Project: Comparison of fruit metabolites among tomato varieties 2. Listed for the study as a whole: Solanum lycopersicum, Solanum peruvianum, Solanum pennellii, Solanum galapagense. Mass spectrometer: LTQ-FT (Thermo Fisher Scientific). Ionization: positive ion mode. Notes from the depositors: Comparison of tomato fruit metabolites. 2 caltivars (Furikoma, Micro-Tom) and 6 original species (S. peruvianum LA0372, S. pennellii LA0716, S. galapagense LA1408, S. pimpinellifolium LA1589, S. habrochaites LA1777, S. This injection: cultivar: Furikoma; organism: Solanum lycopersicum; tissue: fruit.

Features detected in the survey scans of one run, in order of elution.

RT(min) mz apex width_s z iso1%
53.81 1101.660 4.8e3 18 - -
53.81 376.050 3.8e3 26 - -
53.84 1387.852 1.3e4 38 1 69
53.84 380.043 6.8e3 26 - -
53.84 1123.750 5.5e3 24 - -
53.84 377.033 4.8e3 20 - -
53.87 409.262 1.5e4 36 2 42
53.87 782.589 8.6e3 43 - -
53.87 810.615 7.8e3 36 - -
53.87 1142.665 6.4e3 43 - -
53.87 1118.687 5.0e3 28 - -
53.87 1139.698 4.7e3 28 - -
53.91 798.604 9.7e3 45 - -
53.91 1254.546 7.8e3 64 - -
53.91 611.276 5.3e3 37 - -
53.94 1199.701 7.6e3 14 - -
53.94 553.597 7.0e3 37 - -
53.94 783.546 6.0e3 20 - -
53.94 469.348 5.4e3 18 - -
53.97 308.001 2.1e4 47 - -
53.97 309.998 2.0e4 49 - -
53.97 782.553 1.6e4 65 - -
53.97 796.579 1.0e4 20 - -
53.97 810.383 6.2e3 28 - -
54.01 784.573 1.1e4 71 - -
54.04 470.358 1.1e4 24 - -
54.07 378.040 3.3e4 16 1 17
54.07 1123.643 2.2e4 125 - -
54.07 1139.617 9.9e3 27 - -
54.07 1120.734 6.2e3 16 - -
54.07 610.215 5.5e3 29 - -
54.10 382.030 1.2e4 21 - -
54.10 781.527 4.4e3 10 - -
54.14 311.995 6.3e3 45 - -
54.14 810.887 4.5e3 21 - -
54.17 1160.760 7.5e3 17 - -
54.17 377.046 6.6e3 59 - -
54.23 1125.692 3.4e4 172 - -
54.23 539.608 8.6e3 17 - -
54.23 780.538 8.0e3 58 - -
54.23 235.176 6.4e3 12 - -
54.23 697.484 4.6e3 15 - -
54.23 377.050 3.0e3 12 - -
54.30 359.749 7.0e3 16 - -
54.33 607.267 2.0e4 390 1 36
54.33 539.622 9.1e3 19 - -
54.33 609.312 6.2e3 26 - -
54.33 714.510 5.5e3 22 - -
54.39 784.559 5.0e3 37 - -
54.46 309.998 1.9e4 10 - -
54.46 249.206 9.5e3 41 - -
54.46 1125.736 3.9e3 12 - -
54.49 810.604 5.9e3 14 - -
54.49 376.050 4.8e3 32 - -
54.49 611.276 4.1e3 32 - -
54.53 930.621 8.4e3 20 - -
54.53 236.186 5.3e3 22 - -
54.53 810.439 4.5e3 26 - -
54.56 736.539 7.3e3 24 - -
54.56 782.603 5.0e3 16 - -
54.60 1118.687 6.5e3 48 - -
54.60 380.042 6.4e3 46 - -
54.60 641.273 3.4e3 12 - -
54.63 309.998 2.0e4 20 - -
54.63 397.769 6.8e3 22 - -
54.63 382.025 3.3e3 16 - -
54.66 1323.844 7.5e3 28 - -
54.69 378.020 4.4e3 28 - -
54.69 781.542 3.7e3 20 - -
54.73 1428.116 9.2e3 16 - -
54.73 715.572 6.5e3 32 - -
54.73 236.178 3.5e3 24 - -
54.76 1167.198 7.2e3 20 2 124
54.80 397.267 1.5e4 26 - -
54.80 714.581 8.0e3 26 1 59
54.83 714.568 1.9e4 28 - -
54.86 715.542 1.6e4 28 - -
54.86 1428.099 1.3e4 6 1 66
54.86 1132.746 1.3e4 44 1 99
54.86 1168.201 1.1e4 20 - -
54.86 1322.840 9.6e3 26 - -
54.86 266.233 9.5e3 83 - -
54.86 1159.760 7.7e3 12 - -
54.86 783.557 7.5e3 14 - -
54.86 235.102 4.3e3 10 - -
54.90 871.579 1.5e4 75 - -
54.90 469.348 8.5e3 38 - -
54.90 1139.619 8.3e3 12 - -
54.90 1125.652 8.2e3 8 - -
54.90 697.485 6.8e3 16 - -
54.90 1142.670 5.2e3 18 - -
55.06 811.401 3.0e4 11 - -
55.06 415.451 1.8e4 11 - -
55.06 377.038 1.6e4 16 - -
55.06 376.050 1.1e4 9 - -
55.06 561.938 9.6e3 13 - -
55.06 378.020 9.1e3 17 - -
55.09 540.604 3.3e4 12 3 74
55.09 539.615 1.7e4 9 - -
55.09 1080.892 1.4e4 13 - -
55.09 359.748 1.3e4 10 - -
55.09 539.628 1.2e4 17 - -
55.09 545.946 1.2e4 10 3 85
55.09 269.812 1.2e4 13 - -
55.09 811.385 1.1e4 11 - -
55.09 215.848 9.0e3 21 - -
55.12 1114.556 1.6e4 7 2 140
55.12 610.312 8.5e3 14 - -
55.23 308.978 5.8e3 8 - -
55.31 312.000 5.3e3 26 - -
55.33 313.992 1.3e4 18 - -
55.33 310.998 9.7e3 19 - -
55.36 1217.572 2.3e4 59 1 70
55.36 311.992 2.1e4 26 - -
55.36 539.620 1.2e4 31 - -
55.36 811.905 1.1e4 22 - -
55.36 265.951 5.9e3 27 - -
55.41 269.948 1.7e4 18 - -
55.41 1361.269 1.3e4 14 - -
55.41 359.752 8.8e3 31 - -
55.41 811.891 6.6e3 8 - -
55.41 810.971 6.3e3 10 - -
55.41 609.319 6.3e3 14 - -
55.41 1123.639 5.6e3 14 - -
55.44 1103.709 1.4e4 13 - -
55.44 313.993 1.3e4 14 - -
55.44 1101.662 9.6e3 14 - -
55.44 834.413 9.5e3 56 2 126
55.44 1114.570 9.2e3 14 - -
55.44 269.808 6.2e3 18 - -
55.47 810.952 1.3e4 33 - -
55.47 625.279 8.7e3 29 - -
55.47 1119.740 7.6e3 40 - -
55.58 268.955 5.1e3 18 - -
55.60 1139.678 6.8e3 13 - -
55.60 308.979 3.7e3 12 - -
55.63 1124.703 1.0e4 13 - -
55.63 607.271 6.3e3 13 - -
55.66 625.280 9.3e3 54 - -
55.66 266.958 7.5e3 30 - -
55.66 1217.504 3.5e3 18 - -
55.69 811.389 1.2e4 13 - -
55.71 834.423 8.2e3 31 - -
55.71 1103.726 7.3e3 13 - -
55.74 1361.765 6.1e3 26 - -
55.74 1080.899 4.6e3 20 - -
55.77 1115.574 7.2e3 10 - -
55.85 377.043 5.7e3 43 - -
55.88 540.603 4.3e3 41 - -
55.88 608.271 4.1e3 23 - -
55.93 641.274 7.1e3 8 - -
55.96 553.936 1.6e4 10 - -
55.96 376.034 6.7e3 23 - -
55.96 810.471 6.3e3 28 - -
55.96 811.455 5.0e3 30 - -
55.96 811.891 4.0e3 23 - -
55.96 1217.508 3.1e3 15 - -
55.99 1103.710 1.3e4 25 - -
55.99 1139.660 1.0e4 38 - -
55.99 1361.273 8.0e3 17 - -
55.99 835.417 6.0e3 15 - -
55.99 818.396 5.5e3 38 - -
56.10 579.272 6.1e3 31 - -
56.10 818.898 4.5e3 15 - -
56.15 1361.262 7.4e3 25 - -
56.15 558.922 7.3e3 10 - -
56.23 311.992 1.7e4 25 - -
56.23 415.450 1.4e4 8 - -
56.23 811.439 9.9e3 13 - -
56.23 1114.563 9.6e3 68 - -
56.23 269.808 8.0e3 51 - -
56.23 359.750 7.8e3 40 - -
56.23 810.345 7.6e3 20 - -
56.23 269.812 6.2e3 20 - -
56.26 376.034 6.0e3 25 - -
56.26 1125.694 5.6e3 17 - -
56.32 553.265 3.2e4 20 - -
56.32 236.185 2.0e4 12 - -
56.32 810.952 1.6e4 13 - -
56.32 610.317 4.1e3 10 - -
56.34 377.042 6.9e3 12 - -
56.37 311.010 3.3e3 8 - -
56.43 834.922 9.5e3 15 - -
56.43 215.848 4.9e3 33 - -
56.45 1139.672 7.2e3 8 - -
56.45 641.275 3.3e3 8 - -
56.54 610.297 1.8e4 8 - -
56.54 1361.275 7.4e3 20 2 83
56.54 570.315 4.0e3 7 - -
56.56 570.829 1.7e4 15 - -
56.56 415.450 9.7e3 12 - -
56.56 835.413 8.4e3 10 - -
56.56 1115.570 7.4e3 20 - -
56.56 1219.580 5.2e3 17 - -
56.56 312.000 3.7e3 17 - -
56.67 1361.298 4.2e3 13 - -
56.70 1495.779 5.4e3 15 - -
56.73 558.923 7.4e3 18 - -
56.73 1217.514 3.4e3 25 - -
56.76 553.267 2.2e4 28 - -
56.76 609.222 2.2e3 10 - -
56.78 610.264 1.1e4 31 - -
56.81 819.915 6.8e3 10 - -
56.81 1360.762 5.9e3 8 - -
56.87 359.752 5.1e3 23 - -
